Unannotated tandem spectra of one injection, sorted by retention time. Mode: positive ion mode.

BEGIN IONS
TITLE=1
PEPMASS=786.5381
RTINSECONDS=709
123.0929 8
124.0871 100
125.0845 11
127.0893 7
147.0026 6
184.0763 16
607.3992 11
663.4665 7
END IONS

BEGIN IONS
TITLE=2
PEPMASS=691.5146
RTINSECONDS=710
337.2342 23
353.2749 6
519.3648 14
547.3956 11
688.4479 23
689.4516 8
691.5116 100
END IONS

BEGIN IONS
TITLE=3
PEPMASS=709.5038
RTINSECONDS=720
551.3327 5
607.3851 6
641.5113 100
642.5153 38
643.5151 9
663.4556 8
705.7960 25
706.1322 25
706.4714 23
706.8009 8
END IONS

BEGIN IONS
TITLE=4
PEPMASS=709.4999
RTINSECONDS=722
90.9775 7
607.3896 7
641.5122 100
642.5151 46
643.5143 8
705.7972 35
706.1347 35
706.4692 35
706.8030 12
707.4587 5
END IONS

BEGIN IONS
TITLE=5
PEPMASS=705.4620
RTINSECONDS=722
452.2834 6
475.2840 5
495.2689 6
607.3895 6
641.5105 78
642.5145 26
663.4510 8
690.1249 10
690.4657 9
705.4642 100
END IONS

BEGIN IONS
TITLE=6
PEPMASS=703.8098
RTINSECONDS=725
452.2787 26
475.2799 26
495.2633 24
641.5120 33
690.1337 100
690.4761 40
690.8000 29
END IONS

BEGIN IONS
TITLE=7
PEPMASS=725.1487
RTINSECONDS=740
510.3289 4
603.5366 4
685.4329 29
686.4376 12
687.4435 6
709.4766 4
709.8129 4
710.1478 5
723.5350 4
725.1452 100
END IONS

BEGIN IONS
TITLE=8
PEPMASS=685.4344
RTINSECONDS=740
683.4282 10
685.4385 100
END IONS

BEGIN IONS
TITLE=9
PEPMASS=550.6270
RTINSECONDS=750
298.3456 3
550.6303 100
END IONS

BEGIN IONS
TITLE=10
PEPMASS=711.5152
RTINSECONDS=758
607.3874 2
643.5275 100
644.5314 42
645.5329 12
646.5415 3
END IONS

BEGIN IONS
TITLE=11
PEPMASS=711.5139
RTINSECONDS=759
90.9741 3
643.5273 100
644.5292 56
644.6140 3
645.5327 11
646.5357 3
END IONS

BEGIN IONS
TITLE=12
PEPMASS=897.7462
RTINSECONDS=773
321.2378 3
601.5080 2
615.4910 4
641.5090 3
895.7441 6
897.7524 100
END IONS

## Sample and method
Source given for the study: food fermentation metagenome
Mass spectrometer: maXis
Preparation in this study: Standard ethanol extraction; C18 reversed-phase UHPLC, Bruker maXis Impact QTOF, positive polarity LC-MS/MS.
Sample: extract: ethanol; material: neocate Jr. Vanilla; food category: Infant_formula_NFS; method: C18 RP-UHPLC, positive polarity, maXis Impact
Data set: GFOP - Food - Plate18 fermentedLQ
Tags: Global FoodOmics, GFOP, food, fermented, liquid, beverage
MassIVE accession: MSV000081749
